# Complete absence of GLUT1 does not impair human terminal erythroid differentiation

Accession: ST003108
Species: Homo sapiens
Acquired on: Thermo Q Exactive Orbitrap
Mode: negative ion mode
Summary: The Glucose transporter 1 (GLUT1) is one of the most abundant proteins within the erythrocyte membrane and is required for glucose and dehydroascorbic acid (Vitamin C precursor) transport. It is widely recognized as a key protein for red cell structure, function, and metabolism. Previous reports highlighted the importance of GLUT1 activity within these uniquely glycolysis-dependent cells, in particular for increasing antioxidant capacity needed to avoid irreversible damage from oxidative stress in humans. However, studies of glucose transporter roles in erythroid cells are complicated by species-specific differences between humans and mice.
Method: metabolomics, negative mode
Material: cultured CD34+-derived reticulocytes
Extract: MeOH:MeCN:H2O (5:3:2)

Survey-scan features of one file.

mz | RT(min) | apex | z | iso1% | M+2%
513.362 | 3.20 | 1.6e4 | - | - | -
829.573 | 3.20 | 8.4e3 | - | - | -
561.437 | 3.20 | 8.2e3 | - | - | -
295.264 | 3.20 | 1.3e4 | - | - | -
255.196 | 3.20 | 9.8e3 | - | - | -
279.187 | 3.20 | 7.3e3 | - | - | -
207.105 | 3.20 | 6.6e3 | - | - | -
259.118 | 3.21 | 7.6e3 | - | - | -
780.587 | 3.21 | 7.0e3 | - | - | -
118.028 | 3.21 | 7.0e3 | - | - | -
68.994 | 3.22 | 2.1e4 | - | - | -
164.034 | 3.23 | 5.0e3 | - | - | -
513.357 | 3.23 | 1.6e4 | - | - | -
743.542 | 3.23 | 1.0e4 | - | - | -
96.008 | 3.23 | 8.9e3 | - | - | -
227.092 | 3.23 | 7.6e3 | - | - | -
775.547 | 3.23 | 7.0e3 | - | - | -
87.018 | 3.23 | 6.5e3 | - | - | -
84.007 | 3.23 | 5.4e3 | - | - | -
125.899 | 3.24 | 1.5e4 | - | - | -
84.027 | 3.24 | 9.5e3 | - | - | -
136.990 | 3.24 | 9.0e3 | - | - | -
143.034 | 3.24 | 7.1e3 | - | - | -
522.390 | 3.25 | 7.5e3 | - | - | -
287.114 | 3.25 | 6.5e3 | - | - | -
325.311 | 3.25 | 1.1e4 | - | - | -
152.001 | 3.25 | 6.5e3 | - | - | -
288.072 | 3.27 | 6.4e3 | - | - | -
854.590 | 3.27 | 6.3e3 | - | - | -
840.574 | 3.27 | 5.6e3 | - | - | -
475.390 | 3.28 | 1.6e4 | - | - | -
170.045 | 3.28 | 7.6e3 | - | - | -
80.964 | 3.28 | 7.2e3 | - | - | -
183.102 | 3.28 | 6.9e3 | - | - | -
257.239 | 3.28 | 7.7e3 | - | - | -
367.358 | 3.28 | 7.6e3 | - | - | -
852.612 | 3.28 | 6.9e3 | - | - | -
571.111 | 3.28 | 6.0e3 | - | - | -
110.974 | 3.29 | 2.5e4 | - | - | -
594.510 | 3.29 | 2.3e4 | - | - | -
580.494 | 3.29 | 2.1e4 | - | - | -
535.352 | 3.29 | 8.1e3 | - | - | -
573.466 | 3.29 | 7.9e3 | - | - | -
127.075 | 3.29 | 7.6e3 | - | - | -
835.532 | 3.29 | 7.6e3 | - | - | -
405.286 | 3.29 | 6.1e3 | - | - | -
175.042 | 3.29 | 5.9e3 | - | - | -
570.466 | 3.30 | 6.3e4 | 1 | 36 | 30
136.039 | 3.30 | 7.5e3 | - | - | -
224.031 | 3.30 | 6.2e3 | - | - | -
191.074 | 3.30 | 6.0e3 | - | - | -
597.485 | 3.31 | 1.7e4 | 1 | 46 | -
578.346 | 3.31 | 6.0e3 | - | - | -
295.264 | 3.31 | 2.0e4 | - | - | -
125.899 | 3.32 | 1.2e4 | - | - | -
595.514 | 3.32 | 1.1e4 | - | - | -
684.455 | 3.32 | 8.7e3 | - | - | -
709.505 | 3.32 | 8.4e3 | - | - | -
155.107 | 3.33 | 7.3e3 | - | - | -
547.250 | 3.34 | 2.0e4 | - | - | -
369.301 | 3.34 | 1.7e4 | - | - | -
392.320 | 3.34 | 1.2e4 | - | - | -
468.289 | 3.34 | 1.1e4 | - | - | -
818.546 | 3.34 | 1.1e4 | - | - | -
227.092 | 3.34 | 9.8e3 | - | - | -
744.140 | 3.34 | 8.7e3 | - | - | -
152.034 | 3.34 | 8.7e3 | - | - | -
163.060 | 3.34 | 7.6e3 | - | - | -
156.995 | 3.34 | 7.2e3 | - | - | -
307.202 | 3.34 | 6.8e3 | - | - | -
112.039 | 3.34 | 6.6e3 | - | - | -
87.018 | 3.34 | 6.4e3 | - | - | -
522.391 | 3.34 | 6.3e3 | - | - | -
140.034 | 3.34 | 6.0e3 | - | - | -
155.000 | 3.35 | 2.1e4 | - | - | -
98.970 | 3.35 | 6.8e3 | - | - | -
112.002 | 3.35 | 6.6e3 | - | - | -
172.141 | 3.35 | 5.1e3 | - | - | -
128.932 | 3.36 | 7.9e3 | - | - | -
499.090 | 3.36 | 6.8e3 | - | - | -
141.922 | 3.36 | 6.4e3 | - | - | -
125.898 | 3.36 | 1.2e4 | - | - | -
279.163 | 3.36 | 1.1e4 | - | - | -
845.565 | 3.36 | 1.1e4 | - | - | -
311.295 | 3.36 | 1.1e4 | - | - | -
840.575 | 3.36 | 1.1e4 | - | - | -
470.261 | 3.36 | 1.1e4 | - | - | -
554.302 | 3.36 | 9.9e3 | - | - | -
369.258 | 3.36 | 9.6e3 | - | - | -
273.134 | 3.36 | 9.4e3 | - | - | -
595.373 | 3.36 | 9.0e3 | - | - | -
202.970 | 3.36 | 8.5e3 | - | - | -
257.239 | 3.36 | 7.8e3 | - | - | -
729.564 | 3.36 | 7.0e3 | - | - | -
183.004 | 3.36 | 6.9e3 | - | - | -
166.013 | 3.37 | 9.7e3 | - | - | -
79.956 | 3.38 | 1.1e4 | - | - | -
141.091 | 3.38 | 7.8e3 | - | - | -
253.093 | 3.39 | 8.9e3 | - | - | -
130.943 | 3.39 | 6.5e3 | - | - | -
180.033 | 3.39 | 4.0e4 | - | - | -
136.897 | 3.39 | 2.7e4 | - | - | -
513.363 | 3.39 | 2.1e4 | - | - | -
199.006 | 3.39 | 1.7e4 | - | - | -
211.133 | 3.39 | 1.1e4 | - | - | -
327.180 | 3.39 | 1.0e4 | - | - | -
160.942 | 3.39 | 9.8e3 | - | - | -
187.133 | 3.39 | 9.1e3 | - | - | -
152.001 | 3.39 | 8.7e3 | - | - | -
611.329 | 3.39 | 8.2e3 | - | - | -
175.042 | 3.39 | 7.5e3 | - | - | -
164.034 | 3.39 | 6.5e3 | - | - | -
224.032 | 3.39 | 6.2e3 | - | - | -
138.859 | 3.39 | 6.0e3 | - | - | -
229.144 | 3.40 | 7.3e3 | - | - | -
110.898 | 3.41 | 6.7e3 | - | - | -
213.076 | 3.41 | 6.2e3 | - | - | -
87.044 | 3.41 | 6.0e3 | - | - | -
136.963 | 3.42 | 6.6e3 | - | - | -
118.028 | 3.42 | 6.4e3 | - | - | -
140.034 | 3.42 | 6.1e3 | - | - | -
353.342 | 3.44 | 1.1e4 | - | - | -
144.044 | 3.44 | 7.3e3 | - | - | -
809.516 | 3.44 | 9.7e3 | - | - | -
835.532 | 3.44 | 6.4e3 | - | - | -
309.174 | 3.45 | 1.9e4 | - | - | -
125.899 | 3.45 | 1.9e4 | - | - | -
133.990 | 3.45 | 1.7e4 | - | - | -
197.013 | 3.45 | 1.2e4 | - | - | -
571.111 | 3.45 | 8.8e3 | - | - | -
125.059 | 3.45 | 8.1e3 | - | - | -
231.175 | 3.45 | 7.5e3 | - | - | -
161.034 | 3.45 | 7.1e3 | - | - | -
90.008 | 3.45 | 6.2e3 | - | - | -
589.469 | 3.46 | 2.1e4 | - | - | -
170.045 | 3.46 | 6.9e3 | - | - | -
395.239 | 3.46 | 5.2e3 | - | - | -
341.223 | 3.46 | 2.7e4 | - | - | -
351.251 | 3.46 | 2.2e4 | - | - | -
347.094 | 3.46 | 7.6e3 | - | - | -
141.091 | 3.46 | 7.5e3 | - | - | -
319.241 | 3.47 | 2.7e4 | - | - | -
567.536 | 3.47 | 1.9e4 | - | - | -
329.270 | 3.47 | 1.9e4 | - | - | -
267.144 | 3.47 | 9.0e3 | - | - | -
925.844 | 3.47 | 8.1e3 | - | - | -
709.506 | 3.47 | 7.2e3 | - | - | -
154.050 | 3.47 | 6.8e3 | - | - | -
445.372 | 3.48 | 2.9e4 | 1 | 23 | -
757.657 | 3.48 | 2.0e4 | 1 | 69 | -
383.189 | 3.48 | 1.8e4 | - | - | -
590.472 | 3.48 | 1.1e4 | - | - | -
239.067 | 3.48 | 8.3e3 | - | - | -
337.205 | 3.48 | 7.5e3 | - | - | -
830.591 | 3.48 | 7.2e3 | - | - | -
822.649 | 3.48 | 7.1e3 | - | - | -
287.994 | 3.48 | 2.3e4 | - | - | -
135.944 | 3.48 | 9.0e3 | - | - | -
190.014 | 3.48 | 8.6e3 | - | - | -
515.282 | 3.48 | 8.2e3 | - | - | -
765.561 | 3.49 | 7.5e3 | - | - | -
737.496 | 3.49 | 6.3e3 | - | - | -
136.990 | 3.50 | 9.2e3 | - | - | -
327.180 | 3.50 | 8.0e3 | - | - | -
175.042 | 3.50 | 6.9e3 | - | - | -
309.280 | 3.50 | 2.6e4 | - | - | -
168.988 | 3.50 | 2.0e4 | - | - | -
174.933 | 3.50 | 7.1e3 | - | - | -
677.450 | 3.50 | 6.6e3 | - | - | -
340.203 | 3.51 | 1.7e4 | - | - | -
153.867 | 3.51 | 7.9e3 | - | - | -
367.161 | 3.51 | 7.2e3 | - | - | -
179.988 | 3.51 | 6.8e3 | - | - | -
227.165 | 3.51 | 6.5e3 | - | - | -
136.039 | 3.51 | 5.9e3 | - | - | -
499.090 | 3.52 | 8.9e3 | - | - | -
217.853 | 3.52 | 7.7e3 | - | - | -
835.532 | 3.52 | 7.6e3 | - | - | -
855.589 | 3.52 | 6.8e3 | - | - | -
259.118 | 3.53 | 8.6e3 | - | - | -
181.025 | 3.53 | 8.6e3 | - | - | -
98.970 | 3.54 | 7.9e3 | - | - | -
823.646 | 3.54 | 7.1e3 | - | - | -
561.437 | 3.54 | 6.8e3 | - | - | -
125.899 | 3.55 | 2.8e4 | - | - | -
164.034 | 3.55 | 7.6e3 | - | - | -
110.898 | 3.56 | 7.5e3 | - | - | -
187.133 | 3.56 | 6.2e3 | - | - | -
102.955 | 3.56 | 6.7e3 | - | - | -
515.281 | 3.57 | 6.8e3 | - | - | -
132.922 | 3.57 | 6.1e3 | - | - | -
383.317 | 3.57 | 6.0e3 | - | - | -
125.898 | 3.58 | 3.8e4 | - | - | -
535.351 | 3.58 | 7.9e3 | - | - | -
423.074 | 3.58 | 6.9e3 | - | - | -
112.002 | 3.58 | 6.4e3 | - | - | -
739.538 | 3.58 | 6.1e3 | - | - | -
159.084 | 3.59 | 6.8e3 | - | - | -
213.113 | 3.59 | 5.9e3 | - | - | -
393.296 | 3.59 | 1.2e4 | - | - | -
136.862 | 3.61 | 4.4e4 | - | - | -
205.159 | 3.61 | 7.8e3 | - | - | -
202.970 | 3.61 | 7.3e3 | - | - | -
257.939 | 3.62 | 1.7e4 | - | - | -
593.446 | 3.62 | 1.3e4 | - | - | -
668.472 | 3.62 | 1.3e4 | - | - | -
211.133 | 3.62 | 8.3e3 | - | - | -
175.042 | 3.62 | 7.0e3 | - | - | -
913.584 | 3.63 | 1.3e4 | - | - | -
347.094 | 3.64 | 1.2e4 | - | - | -
551.191 | 3.64 | 1.1e4 | - | - | -
155.107 | 3.64 | 1.0e4 | - | - | -
125.899 | 3.64 | 4.8e4 | - | - | -
409.311 | 3.64 | 2.3e4 | - | - | -
138.859 | 3.64 | 8.7e3 | - | - | -
369.301 | 3.66 | 1.3e4 | - | - | -
425.185 | 3.66 | 5.9e4 | - | - | -
241.073 | 3.66 | 5.5e4 | - | - | -
485.271 | 3.66 | 4.1e4 | 1 | 34 | 34
654.461 | 3.66 | 3.7e4 | - | - | -
444.245 | 3.66 | 3.6e4 | - | - | -
655.457 | 3.66 | 3.6e4 | - | - | -
221.066 | 3.66 | 2.6e4 | - | - | -
403.289 | 3.66 | 2.3e4 | - | - | -
213.149 | 3.66 | 2.2e4 | - | - | -
719.149 | 3.66 | 2.2e4 | - | - | -
395.389 | 3.66 | 1.9e4 | - | - | -
585.528 | 3.66 | 1.6e4 | - | - | -
721.147 | 3.66 | 1.6e4 | - | - | -
170.994 | 3.66 | 1.4e4 | - | - | -
141.091 | 3.66 | 1.3e4 | - | - | -
229.144 | 3.66 | 1.2e4 | - | - | -
111.007 | 3.66 | 1.2e4 | - | - | -
227.014 | 3.66 | 9.8e3 | - | - | -
307.194 | 3.67 | 5.7e4 | - | - | -
237.098 | 3.67 | 5.4e4 | - | - | -
594.375 | 3.67 | 5.1e4 | - | - | -
680.576 | 3.67 | 3.7e4 | - | - | -
299.099 | 3.67 | 3.4e4 | - | - | -
185.154 | 3.67 | 2.8e4 | - | - | -
175.079 | 3.67 | 2.1e4 | - | - | -
311.117 | 3.67 | 2.1e4 | - | - | -
755.526 | 3.67 | 2.0e4 | - | - | -
331.284 | 3.67 | 1.8e4 | - | - | -
169.015 | 3.67 | 1.8e4 | - | - | -
275.168 | 3.67 | 1.4e4 | - | - | -
367.358 | 3.67 | 1.3e4 | - | - | -
425.364 | 3.67 | 1.2e4 | - | - | -
241.181 | 3.67 | 1.0e4 | - | - | -
168.998 | 3.68 | 2.7e4 | - | - | -
397.254 | 3.68 | 2.4e4 | - | - | -
313.114 | 3.68 | 1.5e4 | - | - | -
122.031 | 3.68 | 1.4e4 | - | - | -
446.242 | 3.68 | 1.3e4 | - | - | -
282.252 | 3.68 | 1.3e4 | - | - | -
255.196 | 3.68 | 1.3e4 | - | - | -
378.294 | 3.68 | 1.1e4 | - | - | -
130.094 | 3.68 | 1.1e4 | - | - | -
271.228 | 3.68 | 1.0e4 | - | - | -
269.248 | 3.68 | 3.5e4 | - | - | -
221.081 | 3.68 | 1.8e4 | - | - | -
241.108 | 3.68 | 1.6e4 | - | - | -
315.075 | 3.68 | 1.4e4 | - | - | -
241.217 | 3.69 | 5.7e4 | - | - | -
569.328 | 3.69 | 3.4e4 | 1 | 54 | 51
513.358 | 3.69 | 3.1e4 | - | - | -
108.900 | 3.69 | 2.2e4 | - | - | -
155.070 | 3.69 | 2.0e4 | - | - | -
112.014 | 3.69 | 1.7e4 | - | - | -
343.267 | 3.69 | 1.6e4 | - | - | -
363.185 | 3.69 | 1.6e4 | - | - | -
426.187 | 3.69 | 1.5e4 | - | - | -
177.094 | 3.69 | 1.5e4 | - | - | -
145.086 | 3.69 | 1.4e4 | - | - | -
137.985 | 3.69 | 1.4e4 | - | - | -
227.092 | 3.69 | 1.4e4 | - | - | -
823.646 | 3.69 | 1.2e4 | - | - | -
285.271 | 3.69 | 1.2e4 | - | - | -
407.265 | 3.69 | 6.7e4 | 1 | 26 | -
795.547 | 3.69 | 3.9e4 | - | - | -
100.966 | 3.69 | 3.8e4 | - | - | -
240.077 | 3.69 | 3.0e4 | - | - | -
213.185 | 3.69 | 2.9e4 | - | - | -
418.344 | 3.69 | 2.7e4 | - | - | -
157.049 | 3.69 | 2.5e4 | - | - | -
97.064 | 3.69 | 2.5e4 | - | - | -
161.099 | 3.69 | 2.2e4 | - | - | -
842.546 | 3.69 | 2.0e4 | - | - | -
560.330 | 3.69 | 2.0e4 | - | - | -
253.093 | 3.69 | 1.9e4 | - | - | -
110.898 | 3.69 | 1.6e4 | - | - | -
112.998 | 3.69 | 1.6e4 | - | - | -
656.459 | 3.69 | 1.5e4 | - | - | -
561.437 | 3.69 | 1.4e4 | - | - | -
257.239 | 3.69 | 1.3e4 | - | - | -
515.282 | 3.69 | 1.1e4 | - | - | -
285.083 | 3.70 | 3.3e4 | - | - | -
411.170 | 3.70 | 2.3e4 | - | - | -
371.138 | 3.70 | 1.5e4 | - | - | -
453.271 | 3.71 | 5.0e4 | - | - | -
71.012 | 3.71 | 2.8e4 | - | - | -
673.965 | 3.71 | 2.4e4 | - | - | -
681.580 | 3.71 | 2.2e4 | - | - | -
248.080 | 3.71 | 1.7e4 | - | - | -
824.579 | 3.71 | 1.6e4 | - | - | -
579.357 | 3.71 | 6.6e4 | 1 | 42 | -
792.529 | 3.71 | 6.0e4 | 1 | 52 | -
726.545 | 3.71 | 5.8e4 | 1 | 56 | -
138.018 | 3.71 | 5.6e4 | - | - | -
746.514 | 3.71 | 5.4e4 | 1 | 45 | -
774.545 | 3.71 | 5.4e4 | 1 | 46 | -
277.051 | 3.71 | 5.2e4 | - | - | -
419.151 | 3.71 | 5.2e4 | - | - | -
762.508 | 3.71 | 5.2e4 | 1 | 57 | -
216.853 | 3.71 | 5.1e4 | - | - | -
445.239 | 3.71 | 5.1e4 | - | - | -
684.456 | 3.71 | 4.5e4 | 2 | 80 | -
796.547 | 3.71 | 4.5e4 | 1 | 50 | -
720.498 | 3.71 | 4.1e4 | 1 | 42 | -
785.670 | 3.71 | 4.0e4 | 1 | 67 | -
790.535 | 3.71 | 4.0e4 | 1 | 53 | -
736.492 | 3.71 | 3.9e4 | - | - | -
820.561 | 3.71 | 3.8e4 | - | - | -
171.047 | 3.71 | 3.7e4 | - | - | -
821.568 | 3.71 | 3.7e4 | - | - | -
822.575 | 3.71 | 3.7e4 | - | - | -
744.554 | 3.71 | 3.5e4 | 1 | 67 | -
844.561 | 3.71 | 3.4e4 | - | - | -
681.550 | 3.71 | 3.4e4 | - | - | -
819.550 | 3.71 | 3.3e4 | - | - | -
293.176 | 3.71 | 3.3e4 | - | - | -
780.593 | 3.71 | 3.3e4 | - | - | -
845.565 | 3.71 | 3.2e4 | - | - | -
704.598 | 3.71 | 3.0e4 | - | - | -
866.465 | 3.71 | 2.8e4 | - | - | -
158.081 | 3.71 | 2.8e4 | - | - | -
403.325 | 3.71 | 2.7e4 | - | - | -
672.454 | 3.71 | 2.6e4 | - | - | -
705.479 | 3.71 | 2.6e4 | - | - | -
843.550 | 3.71 | 2.3e4 | - | - | -
191.107 | 3.71 | 2.2e4 | - | - | -
421.148 | 3.71 | 2.2e4 | - | - | -
150.988 | 3.71 | 2.1e4 | - | - | -
709.505 | 3.71 | 2.1e4 | - | - | -
173.063 | 3.71 | 2.0e4 | - | - | -
84.027 | 3.71 | 2.0e4 | - | - | -
790.598 | 3.71 | 2.0e4 | - | - | -
311.296 | 3.71 | 2.0e4 | - | - | -
559.336 | 3.71 | 1.8e4 | - | - | -
866.592 | 3.72 | 5.3e4 | 1 | 53 | -
215.051 | 3.72 | 5.3e4 | - | - | -
860.544 | 3.72 | 5.1e4 | 1 | 47 | -
832.607 | 3.72 | 5.0e4 | 1 | 52 | -
854.590 | 3.72 | 4.9e4 | 1 | 73 | -
792.561 | 3.72 | 4.5e4 | - | - | -
245.103 | 3.72 | 4.5e4 | - | - | -
114.018 | 3.72 | 4.4e4 | - | - | -
159.047 | 3.72 | 4.3e4 | - | - | -
794.574 | 3.72 | 4.2e4 | - | - | -
838.597 | 3.72 | 4.0e4 | 1 | 34 | -
237.091 | 3.72 | 3.5e4 | - | - | -
288.072 | 3.72 | 3.4e4 | - | - | -
719.535 | 3.72 | 3.2e4 | - | - | -
862.560 | 3.72 | 3.2e4 | - | - | -
269.212 | 3.72 | 3.0e4 | - | - | -
175.060 | 3.72 | 3.0e4 | - | - | -
852.574 | 3.72 | 2.8e4 | - | - | -
299.044 | 3.72 | 2.8e4 | - | - | -
614.358 | 3.72 | 2.7e4 | - | - | -
547.421 | 3.72 | 2.6e4 | - | - | -
872.639 | 3.72 | 2.6e4 | - | - | -
314.078 | 3.72 | 2.5e4 | - | - | -
233.154 | 3.72 | 2.1e4 | - | - | -
279.233 | 3.72 | 1.9e4 | - | - | -
850.468 | 3.72 | 1.9e4 | - | - | -
271.119 | 3.72 | 1.9e4 | - | - | -
139.014 | 3.72 | 1.6e4 | - | - | -
99.044 | 3.72 | 1.6e4 | - | - | -
301.129 | 3.72 | 1.6e4 | - | - | -
170.081 | 3.72 | 1.6e4 | - | - | -
143.034 | 3.72 | 1.5e4 | - | - | -
177.058 | 3.72 | 1.4e4 | - | - | -
788.546 | 3.73 | 4.4e4 | - | - | -
142.924 | 3.73 | 3.6e4 | - | - | -
130.050 | 3.73 | 2.4e4 | - | - | -
144.065 | 3.73 | 2.4e4 | - | - | -
205.053 | 3.73 | 2.3e4 | - | - | -
201.087 | 3.73 | 2.2e4 | - | - | -
102.018 | 3.73 | 2.2e4 | - | - | -
163.042 | 3.73 | 2.1e4 | - | - | -
169.086 | 3.73 | 2.0e4 | - | - | -
195.044 | 3.73 | 2.0e4 | - | - | -
219.087 | 3.73 | 1.9e4 | - | - | -
205.159 | 3.73 | 1.4e4 | - | - | -
116.034 | 3.73 | 6.6e4 | - | - | -
138.889 | 3.73 | 5.3e4 | - | - | -
152.985 | 3.73 | 5.1e4 | - | - | -
341.109 | 3.73 | 4.8e4 | - | - | -
852.613 | 3.73 | 4.4e4 | 1 | 60 | -
189.058 | 3.73 | 4.3e4 | - | - | -
